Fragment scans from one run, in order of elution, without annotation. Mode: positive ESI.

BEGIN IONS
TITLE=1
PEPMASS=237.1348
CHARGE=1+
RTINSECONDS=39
237.1365 100
220.1104 2
219.1243 5
219.1118 4
219.0772 3
209.1399 19
207.1245 14
205.0978 1
202.0977 1
201.0669 1
192.1140 2
191.1067 1
190.0977 2
178.0976 1
178.0595 1
177.0895 1
176.1063 1
165.1139 3
164.1060 8
163.0979 1
149.0960 1
148.0870 2
146.0602 24
140.0820 1
139.0979 6
137.0822 2
135.0804 1
124.0871 6
123.0792 9
122.0713 22
121.0765 1
110.0713 6
107.0603 2
99.0439 1
88.0758 2
81.0449 10
END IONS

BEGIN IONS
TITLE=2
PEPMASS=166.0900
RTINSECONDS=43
149.0597 1
148.0757 3
148.0388 1
142.9671 6
138.0914 2
138.0551 3
131.0493 3
124.0760 3
120.0809 100
107.0492 2
103.0542 3
95.0490 1
93.0699 1
END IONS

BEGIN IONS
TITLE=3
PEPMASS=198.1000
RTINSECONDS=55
139.0703 100
138.0664 44
127.0702 2
126.0662 1
112.0588 5
111.0554 3
END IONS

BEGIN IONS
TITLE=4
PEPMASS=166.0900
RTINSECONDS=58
166.0861 24
149.0598 1
148.0757 8
148.0391 6
142.9672 6
138.0915 3
138.0549 3
131.0493 3
124.0758 3
124.0476 2
120.0809 100
107.0492 2
103.0543 4
95.0493 1
93.0700 1
END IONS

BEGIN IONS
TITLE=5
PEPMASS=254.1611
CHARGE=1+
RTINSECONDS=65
254.1593 100
237.1349 6
236.2026 1
236.1306 3
236.0920 1
236.0553 2
223.1075 1
212.1391 1
208.1339 1
208.0969 2
208.0466 1
195.1130 83
194.1292 37
194.1135 5
194.0803 2
190.1244 1
180.0408 1
171.0141 6
167.1181 12
166.1340 3
166.0249 2
164.0710 1
162.0301 5
148.0750 1
138.0413 9
138.0299 4
136.0509 4
129.0294 6
125.0709 5
124.0761 1
122.0712 1
113.0345 1
110.0350 6
109.0647 1
99.0080 1
98.0604 2
END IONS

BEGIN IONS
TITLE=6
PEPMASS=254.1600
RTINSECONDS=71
254.1594 92
237.1350 7
236.0926 2
195.1131 100
194.1294 16
194.1120 10
193.1087 2
171.0140 2
167.1182 5
138.0412 3
136.0508 2
125.0709 4
123.0749 2
122.0715 3
110.0351 2
98.0602 3
END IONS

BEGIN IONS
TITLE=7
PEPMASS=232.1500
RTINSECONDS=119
232.1535 48
208.9544 2
186.0220 2
173.0811 18
144.1017 2
126.0548 3
85.0286 100
END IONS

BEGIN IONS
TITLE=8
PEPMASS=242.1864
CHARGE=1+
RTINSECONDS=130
242.1883 73
225.1602 100
224.1648 4
224.0928 3
224.0555 4
206.0816 1
197.1650 19
193.1076 1
182.1180 1
175.0970 8
169.0976 6
152.1436 3
141.1023 14
129.1024 7
120.9950 1
113.1076 5
113.0350 6
112.0759 6
87.0441 8
86.0966 7
85.0399 4
84.0810 16
END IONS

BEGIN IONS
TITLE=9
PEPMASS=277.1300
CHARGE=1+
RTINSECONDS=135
260.1488 4
259.1150 100
235.1704 3
231.1385 5
231.1162 2
217.1227 1
213.1281 3
204.1032 1
199.1125 3
189.1280 1
185.1328 2
175.0747 1
173.0965 1
171.1172 4
171.0809 2
161.0968 1
159.0809 1
157.1018 1
152.0709 3
145.1013 1
143.0854 2
131.0858 1
122.0714 1
119.0856 1
118.0505 1
109.0652 1
91.0546 1
83.0496 1
END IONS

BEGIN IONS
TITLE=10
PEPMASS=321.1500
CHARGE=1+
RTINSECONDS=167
321.1501 76
303.1411 100
289.1183 6
275.1342 1
229.1230 2
203.1072 1
161.0609 1
123.0804 1
122.0715 3
END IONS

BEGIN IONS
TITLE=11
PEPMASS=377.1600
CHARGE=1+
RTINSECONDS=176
359.1541 8
359.0793 1
335.1490 1
333.1474 1
327.1211 10
313.1089 1
300.1091 100
299.1245 4
299.0662 5
286.0938 2
272.1156 5
271.0708 2
268.0832 2
257.1151 5
246.0979 4
240.0886 23
230.1043 6
217.0701 2
216.0886 43
216.0679 2
215.1255 4
204.0886 6
183.1696 1
166.0723 1
157.1029 1
122.0714 2
119.0859 1
114.0553 1
105.0698 1
END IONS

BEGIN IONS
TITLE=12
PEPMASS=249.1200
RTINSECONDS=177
231.1134 100
216.0900 7
203.1213 6
203.0692 3
189.0914 2
188.0948 3
175.0762 2
161.0960 3
157.1020 2
147.0807 2
END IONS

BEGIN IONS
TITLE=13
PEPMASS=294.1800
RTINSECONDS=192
294.1771 100
276.1641 1
276.1217 2
276.0862 2
271.0963 1
262.1074 1
262.0708 1
258.1124 1
248.1281 1
248.0913 1
230.1193 1
204.1005 1
199.1724 1
181.0854 1
163.0764 1
153.0908 1
153.0540 1
149.0966 1
149.0593 1
145.1010 1
135.0802 1
119.0853 1
116.0780 1
115.0756 2
107.0851 1
102.0552 1
97.0646 1
95.0489 1
91.0541 1
87.8760 1
84.0811 1
81.0698 1
END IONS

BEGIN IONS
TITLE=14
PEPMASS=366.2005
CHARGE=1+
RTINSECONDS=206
366.1956 65
352.1017 3
349.1333 4
348.1081 6
334.0926 4
306.1402 3
266.1840 100
217.0867 3
215.1256 4
174.0292 5
171.1174 3
107.0493 3
83.0493 3
END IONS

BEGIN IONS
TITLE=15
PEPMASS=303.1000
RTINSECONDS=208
285.1225 9
285.0878 7
271.1085 6
257.1539 6
245.0996 100
217.1049 18
END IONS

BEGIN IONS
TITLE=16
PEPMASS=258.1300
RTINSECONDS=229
258.1308 100
241.1066 2
226.1078 19
226.0705 1
223.0961 2
208.0972 16
205.0856 1
199.0961 1
197.1151 10
195.1014 1
181.0858 1
180.1020 8
177.0904 1
167.0703 1
162.0915 7
151.0753 1
137.0596 1
136.0754 1
85.0286 5
END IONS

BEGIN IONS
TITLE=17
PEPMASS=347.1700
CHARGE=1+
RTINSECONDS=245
347.1684 100
329.1115 5
319.1282 4
315.1068 2
311.1019 4
302.1006 1
301.1500 1
301.1176 11
289.1618 11
289.1278 1
287.1024 12
286.1070 3
284.0920 1
283.1068 4
275.1464 13
273.1228 1
269.0924 5
268.0971 5
267.1134 2
259.1085 1
258.1130 1
256.0970 2
255.1391 1
255.1125 2
241.0974 8
240.1024 2
227.0822 2
226.0868 7
212.1070 1
198.0914 2
182.0817 6
166.0502 5
164.0708 4
138.0552 4
120.0446 1
92.0497 1
END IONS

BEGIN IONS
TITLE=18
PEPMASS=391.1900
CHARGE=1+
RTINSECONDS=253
373.1355 11
359.1251 4
359.0841 3
338.1299 3
333.1871 3
333.1524 24
327.1598 3
327.1218 3
299.0993 3
299.0667 3
271.1020 2
257.1165 3
253.1213 3
225.0895 2
223.1126 3
179.0351 3
167.0342 11
163.0755 3
157.1016 3
151.0750 2
149.0965 3
149.0236 100
135.0804 3
123.0794 3
122.0714 3
105.0702 4
97.0650 2
84.0814 3
END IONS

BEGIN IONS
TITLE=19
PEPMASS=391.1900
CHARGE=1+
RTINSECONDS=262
391.1940 100
373.1298 1
333.1883 19
319.1723 4
275.1456 1
167.0343 2
149.0236 15
END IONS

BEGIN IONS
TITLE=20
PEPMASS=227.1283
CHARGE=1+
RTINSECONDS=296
227.1260 97
209.1174 44
209.0808 15
191.1070 23
181.1226 17
181.0863 16
177.0915 18
169.0864 30
167.1069 23
167.0710 27
163.1123 29
153.0914 53
151.0756 26
149.0967 41
149.0603 16
139.0759 19
135.0807 100
131.0858 23
125.0965 43
123.0806 44
121.1014 30
121.0651 19
117.0702 14
111.0805 31
109.1015 16
109.0651 28
107.0857 91
103.0392 60
99.0443 17
97.0652 18
95.0856 14
95.0492 25
93.0701 52
83.0496 16
81.0701 25
79.0545 56
END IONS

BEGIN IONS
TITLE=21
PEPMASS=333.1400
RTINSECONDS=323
333.1381 33
315.1955 3
315.1326 46
305.1493 11
297.1214 2
291.1338 6
287.1391 100
273.1229 11
272.1159 65
271.1432 4
269.1549 3
269.1289 34
259.1100 7
255.1133 27
254.1053 12
245.1291 18
241.1341 4
240.0891 2
238.1101 2
231.1124 5
227.1418 2
227.1186 61
214.1100 6
213.1021 6
212.0944 5
207.1378 2
199.0870 3
173.0965 2
163.0732 5
137.0598 2
135.0805 2
133.1018 2
105.0703 2
97.0650 2
89.0597 5
81.0701 2
END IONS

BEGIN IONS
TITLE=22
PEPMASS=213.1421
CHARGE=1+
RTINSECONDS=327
213.1423 100
197.1108 9
195.1316 18
195.1010 1
179.1002 6
177.0905 1
171.1581 1
167.1066 1
153.0916 1
149.0963 1
147.0223 3
145.0431 30
135.0807 1
131.0274 5
129.0481 17
123.0808 1
121.1013 1
121.0649 1
113.0167 1
109.0653 1
107.0857 1
95.0856 1
95.0161 1
93.0701 1
88.0759 1
END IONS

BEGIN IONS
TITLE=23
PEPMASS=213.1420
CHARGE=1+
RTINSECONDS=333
213.1421 100
197.1107 9
195.1314 18
195.0999 1
179.1002 5
177.0930 1
167.1072 1
153.0912 1
149.0962 1
147.0223 3
145.0430 29
137.0962 1
135.0805 1
131.0273 5
129.0480 17
121.1014 1
113.0167 1
111.0806 1
107.0855 1
97.0650 1
95.0161 1
93.0701 1
END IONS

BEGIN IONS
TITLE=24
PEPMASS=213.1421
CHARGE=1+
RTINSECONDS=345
213.1421 100
197.1107 9
195.1315 19
195.0935 1
179.1001 6
147.0221 3
145.0430 31
131.0273 5
129.0480 17
113.0165 1
95.0161 1
END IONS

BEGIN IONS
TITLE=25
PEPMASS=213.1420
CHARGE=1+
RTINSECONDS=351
213.1422 100
197.1108 9
195.1315 18
195.1010 2
179.1002 7
167.1073 1
153.0913 1
149.0966 1
147.0223 3
145.0431 30
131.0274 5
129.0481 17
113.0167 1
107.0858 1
95.0161 1
END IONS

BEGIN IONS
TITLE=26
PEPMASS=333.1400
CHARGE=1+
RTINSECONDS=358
305.1132 1
301.1182 44
287.1024 3
283.1077 33
257.1286 5
255.1131 100
241.0976 22
240.0888 5
238.0854 1
237.1038 1
227.1185 11
226.0711 1
213.1023 2
212.1105 2
210.0921 2
END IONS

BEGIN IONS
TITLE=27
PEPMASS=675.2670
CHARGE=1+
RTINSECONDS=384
675.2642 53
578.9921 3
324.8634 3
303.1341 78
301.1176 3
271.1080 100
262.9454 2
225.1021 4
133.0862 3
89.0600 5
78.0369 2
END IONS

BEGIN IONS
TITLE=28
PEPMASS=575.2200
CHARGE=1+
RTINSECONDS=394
575.2232 97
539.2471 100
521.2363 8
469.2092 2
455.1904 5
445.1705 2
429.1736 41
415.1584 35
377.1961 3
331.1033 3
259.0784 5
203.0552 1
END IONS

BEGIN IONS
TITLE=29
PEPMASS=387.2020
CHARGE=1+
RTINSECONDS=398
149.0601 100
105.0336 9
89.0599 4
END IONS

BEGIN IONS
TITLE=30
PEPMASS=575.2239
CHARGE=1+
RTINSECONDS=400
575.2233 67
539.2471 100
521.2366 8
445.1688 3
429.1736 14
417.1736 1
415.1581 46
377.1925 3
331.1006 4
259.0789 4
253.1048 2
203.0532 3
201.0374 2
185.0421 1
166.1235 1
END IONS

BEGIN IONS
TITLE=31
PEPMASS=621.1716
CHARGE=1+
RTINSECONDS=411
621.1719 28
541.2527 5
539.2473 100
521.2357 7
429.2321 1
429.1742 28
417.1666 2
415.1582 35
377.1930 2
331.0996 2
259.0792 3
253.1049 1
203.0528 1
201.0382 2
187.0193 2
133.0862 3
124.9999 3
89.0598 4
89.0421 5
87.0442 2
END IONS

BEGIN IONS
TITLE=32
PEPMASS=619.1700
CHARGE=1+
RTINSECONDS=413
619.1733 22
539.2471 100
521.2372 4
445.1730 1
429.1747 8
415.1586 32
377.1940 4
331.1019 1
253.1052 1
184.0736 2
177.1127 1
140.0686 1
133.0860 4
89.0599 4
87.0443 4
END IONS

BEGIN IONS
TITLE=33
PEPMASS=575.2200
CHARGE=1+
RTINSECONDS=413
575.2206 95
555.0173 1
539.2466 100
537.2309 17
521.2341 9
429.1742 5
415.1580 35
331.0994 3
201.0371 2
185.0419 1
101.0598 1
97.8883 1
89.0598 3
END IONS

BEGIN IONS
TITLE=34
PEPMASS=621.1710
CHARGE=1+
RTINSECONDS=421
621.1727 30
541.2513 6
539.2470 100
521.2381 7
445.1696 3
429.1736 8
417.1667 2
415.1580 40
377.1944 3
331.0999 3
303.1333 1
253.1060 1
185.0428 2
133.0861 1
89.0599 3
89.0421 1
END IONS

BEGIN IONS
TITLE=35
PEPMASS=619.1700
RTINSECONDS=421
619.1726 21
539.2473 100
521.2358 6
445.1651 1
429.1734 6
415.1582 33
377.1954 2
331.1000 2
214.1230 4
185.0432 1
133.0858 2
89.0599 5
END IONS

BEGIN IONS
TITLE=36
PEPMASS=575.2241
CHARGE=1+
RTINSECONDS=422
575.2222 89
539.2471 100
521.2357 10
445.1693 2
429.1729 6
415.1588 35
377.1937 2
331.0993 2
278.8072 1
275.0733 1
253.1045 2
185.0418 1
184.0737 1
177.1117 1
140.0686 1
133.0870 1
89.0601 2
87.0438 1
END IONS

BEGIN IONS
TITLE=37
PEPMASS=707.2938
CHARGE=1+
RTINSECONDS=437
685.4721 2
643.2446 12
576.8480 2
420.1922 8
403.1147 2
385.1025 4
356.9631 2
339.0981 2
318.8486 2
316.1382 2
315.1317 3
285.1235 19
284.1167 8
267.1131 100
254.1053 17
241.1572 2
241.1352 15
239.1187 11
237.9681 2
232.9952 1
212.1073 10
157.8135 2
140.0674 2
133.0860 3
103.0753 3
89.0599 7
END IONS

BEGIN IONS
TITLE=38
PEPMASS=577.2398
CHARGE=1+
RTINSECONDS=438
577.2408 62
541.2626 100
523.2516 9
468.1307 2
429.1748 8
415.1584 35
379.2091 2
331.1005 3
257.1316 2
189.0905 2
185.0433 2
184.0736 2
140.0687 2
125.0003 2
123.0800 2
120.0206 1
104.1067 2
91.0021 2
89.0425 4
END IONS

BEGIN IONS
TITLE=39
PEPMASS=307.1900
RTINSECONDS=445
307.1886 54
289.1794 21
271.1693 10
249.1470 3
231.1382 6
229.1588 5
219.1216 5
207.1377 9
205.1227 15
195.1022 8
189.1280 9
187.1118 15
173.0969 5
171.1171 3
155.1069 3
153.0908 11
151.1120 100
151.0759 15
149.0964 30
145.1018 5
139.0756 32
137.0960 10
135.0806 13
123.0808 6
121.1014 8
121.0648 3
111.0807 60
109.1015 3
109.0654 9
107.0858 8
105.0702 6
97.0650 26
95.0856 32
95.0492 6
93.0700 21
83.0495 5
END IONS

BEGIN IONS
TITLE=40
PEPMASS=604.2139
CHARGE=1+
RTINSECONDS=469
604.2141 49
573.2098 28
568.2384 5
557.2144 18
537.2318 8
523.2544 7
521.2358 42
517.1825 6
505.2426 2
481.2033 7
466.2182 5
446.1638 4
441.1732 6
429.1749 10
428.1557 2
425.1773 5
415.1581 80
392.1267 2
345.1163 4
331.1002 100
275.0742 8
263.1649 2
259.0786 4
227.0892 2
207.1028 2
201.0373 14
199.0942 2
185.0424 22
184.0349 5
177.1275 5
157.0474 2
140.0686 5
133.0857 2
96.0181 2
89.0598 2
87.0443 4
END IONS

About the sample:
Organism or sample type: Pseudo-nitzschia delicatissima
Acquired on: Q-Exactive
Study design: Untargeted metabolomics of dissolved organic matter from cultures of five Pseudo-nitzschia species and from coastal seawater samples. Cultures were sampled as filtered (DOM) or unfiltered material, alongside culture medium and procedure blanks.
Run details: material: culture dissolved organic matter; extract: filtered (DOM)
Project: Pseudonitzschia Metabolomes
Keywords: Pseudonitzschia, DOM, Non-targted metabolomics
